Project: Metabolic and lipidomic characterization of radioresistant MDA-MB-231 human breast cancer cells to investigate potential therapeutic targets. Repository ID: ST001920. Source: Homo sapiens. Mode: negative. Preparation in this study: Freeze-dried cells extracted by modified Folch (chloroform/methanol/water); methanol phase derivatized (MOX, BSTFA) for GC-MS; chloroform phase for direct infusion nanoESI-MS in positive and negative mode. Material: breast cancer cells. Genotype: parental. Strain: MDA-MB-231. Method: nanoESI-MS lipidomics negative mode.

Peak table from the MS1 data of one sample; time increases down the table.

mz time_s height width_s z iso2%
582.3 22 5.5e3 5 - -
557.0 22 3.4e3 11 - -
836.5 22 3.3e3 4 1 -
576.5 22 2.4e3 1 - -
761.1 22 4.4e3 6 - -
595.0 22 4.1e3 2 - -
620.5 22 2.3e3 6 - -
1062.2 22 2.2e3 3 1 -
844.2 22 2.2e3 2 - -
889.7 22 3.2e3 3 - -
833.5 22 2.9e3 9 - -
792.5 22 2.8e3 2 - -
630.4 22 2.4e3 6 - -
582.2 22 4.6e3 4 - -
635.0 22 2.9e3 3 - -
864.7 22 2.9e3 5 - -
845.4 22 2.5e3 12 - -
613.7 22 2.4e3 6 - -
539.7 22 3.7e3 2 - -
617.0 22 3.4e3 22 - -
618.2 22 3.1e3 4 - -
630.8 22 2.9e3 10 1 -
1066.9 22 2.8e3 12 - -
883.7 22 2.6e3 6 - -
732.5 22 2.5e3 7 - -
722.5 22 2.4e3 7 - -
1088.7 22 2.3e3 7 - -
623.5 22 2.1e3 14 - -
596.3 22 5.4e3 6 - -
576.1 22 4.4e3 12 - -
589.0 22 3.4e3 7 - -
549.0 22 2.4e3 4 - -
614.9 22 2.4e3 2 - -
773.7 22 2.1e3 2 - -
511.7 22 2.1e3 2 - -
883.5 22 2.5e3 8 1 -
1012.5 22 2.3e3 6 - -
750.6 22 2.2e3 2 - -
861.9 22 2.0e3 1 - -
761.5 23 4.5e3 5 - -
774.5 23 2.8e3 5 - -
615.3 23 2.4e3 2 - -
617.7 23 2.4e3 3 - -
864.1 23 2.1e3 1 - -
596.5 23 5.3e3 1 1 -
789.5 23 4.9e3 5 - -
558.2 23 4.0e3 7 - -
566.8 23 3.1e3 1 - -
619.1 23 2.4e3 4 - -
537.9 23 4.4e3 5 - -
533.2 23 2.7e3 10 - -
599.2 23 2.1e3 2 - -
559.4 23 4.3e3 2 - -
790.5 23 4.3e3 6 - -
533.1 23 2.7e3 9 - -
716.6 23 2.4e3 4 - -
764.5 23 2.1e3 2 - -
1042.5 23 2.1e3 8 - -
582.6 23 4.8e3 12 - -
600.1 23 3.9e3 12 - -
819.4 23 2.9e3 8 1 -
642.0 23 2.7e3 14 1 -
634.2 23 2.4e3 4 - -
632.6 23 2.4e3 1 - -
630.1 23 2.2e3 4 - -
601.7 23 2.1e3 2 - -
549.1 23 3.4e3 7 - -
759.0 23 2.9e3 4 - -
722.6 23 2.8e3 9 1 -
762.6 23 2.7e3 3 - -
631.1 23 2.7e3 3 - -
1064.7 23 2.7e3 1 - -
844.5 23 2.5e3 9 1 -
1069.9 23 2.4e3 3 1 -
615.7 24 4.4e3 4 - -
831.9 24 2.7e3 21 - -
816.4 24 2.3e3 9 1 -
636.2 24 2.2e3 5 - -
539.3 24 4.3e3 2 - -
810.4 24 3.2e3 7 1 -
622.0 24 2.3e3 6 - -
1086.9 24 2.1e3 7 - -
539.1 24 5.2e3 7 - -
808.6 24 4.0e3 4 - -
784.1 24 3.8e3 14 - -
579.5 24 3.4e3 11 - -
581.8 24 3.3e3 3 - -
632.0 24 3.3e3 5 - -
626.1 24 2.8e3 10 - -
596.2 24 4.9e3 2 - -
861.6 24 4.1e3 6 - -
550.0 24 3.6e3 8 - -
614.9 24 2.9e3 4 - -
599.6 24 2.3e3 6 - -
559.1 24 5.4e3 1 - -
606.6 24 3.7e3 3 - -
617.3 24 2.9e3 4 - -
805.6 24 2.9e3 4 - -
551.4 24 2.8e3 2 - -
750.5 24 2.3e3 3 1 -
759.4 24 5.0e3 5 - -
836.5 24 3.9e3 4 - -
587.8 24 3.8e3 3 - -
577.6 24 3.4e3 2 - -
613.4 24 3.3e3 5 - -
764.6 24 2.4e3 4 - -
1041.6 24 2.2e3 11 - -
1061.4 24 2.1e3 7 - -
538.0 24 4.8e3 6 - -
789.2 24 4.5e3 2 - -
588.9 24 3.9e3 3 - -
577.1 24 3.6e3 4 - -
619.0 24 2.2e3 12 - -
623.0 24 2.2e3 2 - -
592.2 24 4.3e3 6 - -
633.2 24 2.8e3 14 - -
641.0 24 2.1e3 7 - -
611.0 25 5.0e3 1 - -
590.1 25 4.3e3 7 - -
718.5 25 3.7e3 4 - -
580.4 25 3.5e3 9 - -
1014.5 25 2.8e3 12 - -
774.7 25 2.6e3 3 - -
582.7 25 4.6e3 1 - -
591.2 25 4.1e3 10 - -
596.5 25 4.1e3 1 - -
534.1 25 2.9e3 8 - -
549.3 25 2.4e3 2 - -
557.7 25 2.1e3 2 - -
761.3 25 5.5e3 2 1 -
835.9 25 4.8e3 1 - -
790.4 25 4.4e3 3 - -
612.9 25 4.1e3 9 - -
557.1 25 4.1e3 9 - -
789.9 25 2.9e3 2 - -
632.0 25 2.9e3 7 - -
776.7 25 2.7e3 4 - -
886.6 25 5.0e3 5 - -
559.3 25 4.9e3 2 - -
807.5 25 4.6e3 6 - -
808.1 25 4.4e3 5 - -
618.1 25 3.3e3 6 - -
632.5 25 2.5e3 1 - -
1068.7 25 2.4e3 15 - -
862.6 25 2.2e3 5 - -
634.9 25 2.1e3 11 - -
1060.6 25 2.1e3 5 - -
590.1 25 4.0e3 8 - -
560.0 25 4.0e3 3 - -
809.5 25 3.7e3 10 - -
819.6 25 2.7e3 2 - -
597.0 25 2.5e3 6 - -
634.0 25 2.3e3 6 - -
1064.2 25 2.2e3 4 - -
1062.4 25 2.1e3 2 - -
873.5 25 2.1e3 3 - -
758.2 25 5.3e3 11 - -
747.6 25 5.2e3 3 - -
592.1 25 5.0e3 6 - -
589.7 25 3.7e3 4 - -
1066.6 25 3.0e3 8 - -
746.6 25 2.4e3 6 - -
606.0 25 2.2e3 3 - -
883.8 25 2.1e3 1 - -
1014.5 25 2.1e3 5 - -
789.3 25 5.1e3 12 - -
611.7 25 3.8e3 4 - -
560.3 25 3.6e3 6 - -
581.0 25 2.7e3 10 - -
831.5 25 2.7e3 8 - -
831.7 25 2.7e3 5 - -
507.1 25 2.4e3 9 - -
816.4 25 2.3e3 12 - -
625.9 25 2.3e3 6 - -
512.1 25 2.3e3 9 - -
1042.6 25 2.2e3 8 1 -
1039.7 25 2.2e3 5 - -
582.8 26 5.5e3 18 - -
534.4 26 4.9e3 3 - -
535.8 26 4.8e3 2 - -
567.5 26 3.5e3 3 - -
748.2 26 3.0e3 2 - -
1040.5 26 2.7e3 10 - -
783.4 26 2.6e3 2 - -
641.1 26 2.4e3 8 - -
575.4 26 2.4e3 6 - -
750.5 26 2.4e3 3 - -
633.3 26 2.2e3 5 - -
764.4 26 2.1e3 5 - -
836.5 26 3.6e3 5 1 -
732.4 26 2.3e3 8 1 -
550.8 26 2.2e3 3 - -
1012.3 26 2.0e3 3 - -
863.7 26 5.4e3 1 1 -
807.5 26 5.2e3 7 - -
818.4 26 4.9e3 3 - -
748.6 26 4.7e3 5 - -
596.1 26 4.4e3 1 - -
810.4 26 3.6e3 8 - -
864.5 26 3.5e3 7 - -
